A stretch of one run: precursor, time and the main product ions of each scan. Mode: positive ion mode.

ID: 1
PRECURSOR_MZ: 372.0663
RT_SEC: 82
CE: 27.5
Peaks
- 327.0786 (100%)
- 221.0812 (96%)
- 80.9486 (82%)
- 98.9848 (69%)
- 97.0063 (68%)
- 57.0707 (43%)
- 193.0862 (40%)
- 354.1739 (38%)
- 175.0755 (36%)
- 82.9456 (34%)
- 121.1408 (33%)
- 184.9592 (30%)
- 168.0244 (28%)
$$$$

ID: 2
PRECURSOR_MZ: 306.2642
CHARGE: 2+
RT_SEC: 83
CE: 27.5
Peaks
- 164.9209 (100%)
- 219.1749 (87%)
- 80.9486 (76%)
- 73.0656 (45%)
- 66.4062 (45%)
- 97.0077 (22%)
- 107.0708 (19%)
- 66.4084 (17%)
- 66.4158 (15%)
- 66.4145 (15%)
- 66.4131 (14%)
- 71.0863 (10%)
- 57.0708 (10%)
- 145.1225 (9%)
$$$$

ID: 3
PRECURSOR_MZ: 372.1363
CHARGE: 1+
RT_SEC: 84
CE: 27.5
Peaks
- 80.9485 (100%)
- 97.0064 (76%)
- 221.0813 (75%)
- 327.0787 (71%)
- 98.9847 (46%)
- 253.1078 (31%)
- 82.9457 (31%)
- 316.7705 (26%)
- 60.0818 (25%)
- 206.9475 (25%)
- 195.1740 (23%)
- 88.9039 (23%)
- 138.8598 (22%)
$$$$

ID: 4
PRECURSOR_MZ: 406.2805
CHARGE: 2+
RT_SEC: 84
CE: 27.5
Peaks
- 65.8223 (100%)
- 164.9208 (63%)
- 222.8796 (49%)
- 97.0072 (36%)
- 80.9485 (22%)
- 185.0812 (21%)
- 82.9457 (11%)
- 701.7530 (10%)
- 129.0188 (9%)
- 261.8556 (9%)
- 69.1681 (9%)
- 808.4231 (8%)
- 370.7612 (8%)
- 217.7465 (8%)
$$$$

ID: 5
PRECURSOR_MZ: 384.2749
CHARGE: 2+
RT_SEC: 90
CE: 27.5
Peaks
- 237.1124 (100%)
- 65.7913 (71%)
- 80.9485 (70%)
- 283.1538 (37%)
- 293.1751 (35%)
- 339.2167 (33%)
- 82.9456 (31%)
- 65.7933 (28%)
- 102.0918 (27%)
- 97.0086 (22%)
- 164.9205 (19%)
- 209.1177 (14%)
- 585.3774 (12%)
- 757.7367 (9%)
$$$$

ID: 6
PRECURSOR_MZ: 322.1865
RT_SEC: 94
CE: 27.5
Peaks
- 80.9486 (100%)
- 234.1577 (90%)
- 187.0968 (55%)
- 97.0068 (48%)
- 115.0758 (25%)
- 223.9377 (23%)
- 75.8746 (22%)
- 138.9451 (22%)
- 51.9250 (19%)
$$$$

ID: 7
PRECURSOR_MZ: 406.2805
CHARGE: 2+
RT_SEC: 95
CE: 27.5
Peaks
- 164.9209 (100%)
- 66.1356 (60%)
- 66.1336 (48%)
- 222.8797 (48%)
- 185.0814 (35%)
- 97.0082 (32%)
- 80.9486 (31%)
- 90.9773 (13%)
- 260.9958 (13%)
- 494.9503 (12%)
- 89.2155 (12%)
- 95.5716 (12%)
- 179.0104 (12%)
- 140.9358 (11%)
$$$$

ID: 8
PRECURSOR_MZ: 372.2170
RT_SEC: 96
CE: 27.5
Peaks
- 60.0817 (100%)
- 80.9485 (9%)
- 97.0059 (6%)
- 327.0788 (3%)
- 82.9456 (3%)
- 97.0092 (3%)
- 287.7237 (2%)
- 255.8031 (2%)
- 144.8849 (2%)
- 192.1623 (2%)
- 273.2917 (2%)
- 121.8565 (2%)
- 130.8566 (2%)
- 58.0246 (2%)
$$$$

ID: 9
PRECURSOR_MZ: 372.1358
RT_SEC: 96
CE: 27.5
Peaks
- 60.0816 (100%)
- 80.9486 (10%)
- 97.0064 (6%)
- 174.9926 (5%)
- 98.9847 (5%)
- 82.9456 (3%)
- 97.0090 (2%)
- 164.9210 (2%)
- 196.8646 (2%)
- 223.2611 (2%)
- 307.0554 (2%)
- 129.0987 (2%)
$$$$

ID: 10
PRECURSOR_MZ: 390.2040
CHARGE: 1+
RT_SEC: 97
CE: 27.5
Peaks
- 80.9486 (100%)
- 97.0064 (26%)
- 97.0092 (14%)
- 90.9774 (11%)
- 164.9213 (11%)
- 321.0801 (11%)
- 71.9811 (11%)
- 326.0853 (11%)
- 96.9587 (11%)
- 97.8522 (9%)
$$$$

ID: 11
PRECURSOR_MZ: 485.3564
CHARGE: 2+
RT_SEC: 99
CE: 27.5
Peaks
- 133.0863 (100%)
- 89.0604 (79%)
- 177.1125 (48%)
- 97.0085 (26%)
- 485.3565 (23%)
- 102.0918 (22%)
- 85.1017 (14%)
- 961.5099 (13%)
- 465.0246 (12%)
- 336.6859 (11%)
- 971.0712 (11%)
- 184.1694 (11%)
- 961.8093 (11%)
- 221.1389 (10%)
$$$$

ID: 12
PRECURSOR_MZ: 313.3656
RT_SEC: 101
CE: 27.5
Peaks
- 91.0549 (100%)
- 149.0237 (37%)
- 209.0813 (2%)
- 191.0707 (2%)
- 59.0500 (2%)
- 167.0343 (1%)
$$$$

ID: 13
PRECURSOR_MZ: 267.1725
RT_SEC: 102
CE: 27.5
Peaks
- 211.1333 (100%)
- 98.9848 (66%)
- 159.0420 (18%)
- 165.0914 (17%)
- 183.1021 (13%)
- 57.0708 (6%)
- 80.9486 (3%)
- 147.0807 (3%)
- 155.0471 (3%)
- 97.0078 (2%)
- 116.9951 (2%)
- 249.1854 (2%)
- 221.1540 (1%)
- 137.0964 (1%)
$$$$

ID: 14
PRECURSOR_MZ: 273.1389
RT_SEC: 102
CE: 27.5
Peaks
- 65.8818 (100%)
- 273.1394 (96%)
- 181.0889 (57%)
- 90.9772 (52%)
- 97.0061 (47%)
- 255.1752 (45%)
- 180.0811 (40%)
- 167.0735 (16%)
- 62.0703 (15%)
- 262.8439 (15%)
- 175.1491 (15%)
- 73.0291 (15%)
- 91.8669 (15%)
- 224.0283 (14%)
$$$$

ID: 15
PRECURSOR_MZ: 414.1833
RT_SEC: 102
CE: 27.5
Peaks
- 102.1283 (100%)
- 80.9485 (31%)
- 97.0072 (30%)
- 327.0783 (21%)
- 90.9773 (19%)
- 164.9209 (16%)
- 82.9456 (13%)
- 180.8943 (11%)
- 220.9350 (10%)
- 409.7274 (10%)
- 105.1455 (10%)
- 165.8181 (10%)
- 394.1443 (9%)
- 264.2116 (9%)
$$$$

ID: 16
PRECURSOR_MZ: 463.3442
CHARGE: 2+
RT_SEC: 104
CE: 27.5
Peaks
- 89.0604 (100%)
- 133.0863 (96%)
- 66.0053 (46%)
- 66.0033 (39%)
- 177.1121 (39%)
- 97.0069 (29%)
- 71.0863 (22%)
- 80.9486 (21%)
- 82.9455 (17%)
- 164.9209 (15%)
- 87.0448 (12%)
- 149.1176 (12%)
- 503.3073 (12%)
- 85.1019 (10%)
$$$$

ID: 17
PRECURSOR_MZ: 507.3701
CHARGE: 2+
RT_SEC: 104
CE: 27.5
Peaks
- 133.0863 (100%)
- 89.0604 (93%)
- 177.1123 (31%)
- 221.1388 (25%)
- 97.0082 (16%)
- 149.1174 (14%)
- 87.0448 (12%)
- 735.3568 (10%)
- 85.1021 (10%)
- 720.1099 (10%)
- 82.9453 (10%)
- 951.8881 (10%)
- 97.0055 (9%)
- 343.7082 (9%)
$$$$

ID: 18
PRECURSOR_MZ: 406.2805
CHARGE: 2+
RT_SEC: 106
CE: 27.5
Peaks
- 65.8693 (100%)
- 164.9208 (56%)
- 222.8793 (39%)
- 185.0816 (38%)
- 97.0074 (31%)
- 80.9485 (26%)
- 129.0188 (18%)
- 280.8381 (14%)
- 82.9457 (11%)
- 259.1548 (10%)
- 90.9771 (10%)
- 313.0555 (9%)
- 416.8622 (9%)
- 367.3215 (9%)
$$$$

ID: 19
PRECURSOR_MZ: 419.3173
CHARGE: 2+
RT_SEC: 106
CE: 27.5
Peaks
- 89.0604 (100%)
- 133.0863 (83%)
- 177.1126 (48%)
- 66.4073 (47%)
- 66.4092 (34%)
- 164.9209 (33%)
- 71.0864 (33%)
- 80.9486 (22%)
- 124.0809 (19%)
- 97.0061 (18%)
- 85.1019 (16%)
- 87.0448 (16%)
- 724.6465 (14%)
- 404.2924 (13%)
$$$$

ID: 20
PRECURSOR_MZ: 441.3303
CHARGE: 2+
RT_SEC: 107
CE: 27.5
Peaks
- 133.0863 (100%)
- 89.0604 (71%)
- 223.1194 (55%)
- 219.1747 (54%)
- 177.1124 (40%)
- 97.0084 (33%)
- 71.0864 (30%)
- 85.1018 (20%)
- 87.0447 (16%)
- 90.9773 (16%)
- 80.9486 (13%)
- 164.9208 (11%)
- 199.1257 (11%)
- 97.0050 (11%)
$$$$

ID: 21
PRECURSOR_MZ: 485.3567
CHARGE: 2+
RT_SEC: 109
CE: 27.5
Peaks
- 133.0862 (100%)
- 89.0604 (84%)
- 177.1124 (47%)
- 97.0072 (28%)
- 71.0864 (20%)
- 164.9209 (17%)
- 149.1176 (16%)
- 485.3604 (16%)
- 87.0449 (15%)
- 199.1257 (15%)
- 221.1391 (12%)
- 283.1764 (10%)
- 124.0811 (9%)
- 85.1018 (9%)
$$$$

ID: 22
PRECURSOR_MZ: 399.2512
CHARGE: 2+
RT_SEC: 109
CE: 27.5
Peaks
- 199.0733 (100%)
- 101.0967 (62%)
- 57.0708 (46%)
- 83.0862 (32%)
- 299.1622 (28%)
- 80.9485 (24%)
- 66.4090 (21%)
- 164.9211 (17%)
- 143.0106 (16%)
- 66.4069 (16%)
- 87.0812 (13%)
- 97.0082 (13%)
- 222.8797 (12%)
- 69.0706 (9%)
$$$$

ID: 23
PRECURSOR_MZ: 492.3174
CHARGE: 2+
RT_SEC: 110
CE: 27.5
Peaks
- 80.9486 (100%)
- 97.0078 (97%)
- 306.8520 (76%)
- 164.9209 (55%)
- 724.9207 (37%)
- 757.8148 (35%)
- 901.2511 (35%)
- 262.7592 (34%)
- 794.6348 (32%)
- 528.8556 (32%)
- 768.6495 (31%)
- 131.7218 (30%)
- 124.1260 (30%)
- 129.0777 (29%)
$$$$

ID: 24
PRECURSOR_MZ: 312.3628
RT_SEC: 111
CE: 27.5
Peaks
- 312.3630 (100%)
- 98.9848 (67%)
- 155.0471 (24%)
- 91.0549 (19%)
- 159.0421 (13%)
- 211.1098 (12%)
- 65.9687 (9%)
- 149.0237 (6%)
- 215.1050 (4%)
- 80.9485 (3%)
- 267.1726 (3%)
- 97.0062 (2%)
- 172.2063 (2%)
- 211.1331 (2%)
$$$$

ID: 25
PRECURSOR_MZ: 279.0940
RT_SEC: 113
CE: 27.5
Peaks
- 149.0237 (100%)
- 209.0812 (17%)
- 191.0706 (12%)
- 57.0708 (9%)
- 167.0342 (4%)
- 279.0938 (4%)
- 80.9486 (2%)
- 66.0034 (1%)
$$$$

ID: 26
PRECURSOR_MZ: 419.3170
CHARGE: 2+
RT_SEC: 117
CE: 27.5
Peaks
- 89.0604 (100%)
- 133.0862 (75%)
- 66.1613 (69%)
- 177.1123 (34%)
- 97.0077 (33%)
- 80.9486 (29%)
- 71.0864 (25%)
- 85.1019 (24%)
- 164.9208 (21%)
- 66.1593 (21%)
- 87.0447 (18%)
- 411.8682 (13%)
- 381.1540 (11%)
- 415.5201 (11%)
$$$$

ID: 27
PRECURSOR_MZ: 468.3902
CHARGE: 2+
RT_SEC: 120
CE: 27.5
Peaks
- 133.0863 (100%)
- 65.7351 (97%)
- 89.0604 (97%)
- 283.1757 (86%)
- 177.1126 (37%)
- 80.9486 (31%)
- 97.0064 (29%)
- 164.9208 (20%)
- 239.1497 (13%)
- 149.1176 (12%)
- 216.9230 (9%)
- 222.8795 (9%)
- 82.9455 (8%)
- 449.9484 (7%)
$$$$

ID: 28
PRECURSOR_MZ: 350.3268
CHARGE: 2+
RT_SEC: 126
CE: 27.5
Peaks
- 151.0968 (100%)
- 164.9209 (72%)
- 66.0000 (63%)
- 89.0603 (48%)
- 97.0066 (30%)
- 65.9980 (27%)
- 133.0863 (25%)
- 222.8795 (22%)
- 107.0709 (17%)
- 80.9486 (17%)
- 90.9773 (16%)
- 119.0706 (16%)
- 147.0651 (16%)
- 165.0764 (13%)
$$$$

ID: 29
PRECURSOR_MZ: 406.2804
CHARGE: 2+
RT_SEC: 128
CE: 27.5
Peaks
- 66.1733 (100%)
- 164.9210 (57%)
- 185.0813 (40%)
- 222.8795 (32%)
- 97.0078 (29%)
- 82.9456 (26%)
- 259.1549 (20%)
- 80.9486 (19%)
- 280.8384 (14%)
- 386.6091 (11%)
- 640.9224 (11%)
- 404.4435 (11%)
- 133.2290 (10%)
- 205.0511 (10%)
$$$$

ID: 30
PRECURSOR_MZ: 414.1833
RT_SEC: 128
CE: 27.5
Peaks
- 80.9485 (100%)
- 97.0084 (88%)
- 271.1541 (87%)
- 90.9773 (70%)
- 164.9210 (70%)
- 369.1244 (66%)
- 82.9456 (57%)
- 165.0911 (56%)
- 327.0779 (51%)
- 102.1284 (42%)
- 147.1850 (35%)
- 285.9888 (34%)
- 328.3436 (33%)
- 373.7321 (33%)
$$$$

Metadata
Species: Homo sapiens
MS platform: Thermo Q Exactive Orbitrap
This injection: material: Adipocyte spheroids; strain: TERT-hWA; method: hexane phase; reversed phase C18; positive mode; extract: hexane phase; treatment: adipogenic differentiation cocktail; time: day 12
Title: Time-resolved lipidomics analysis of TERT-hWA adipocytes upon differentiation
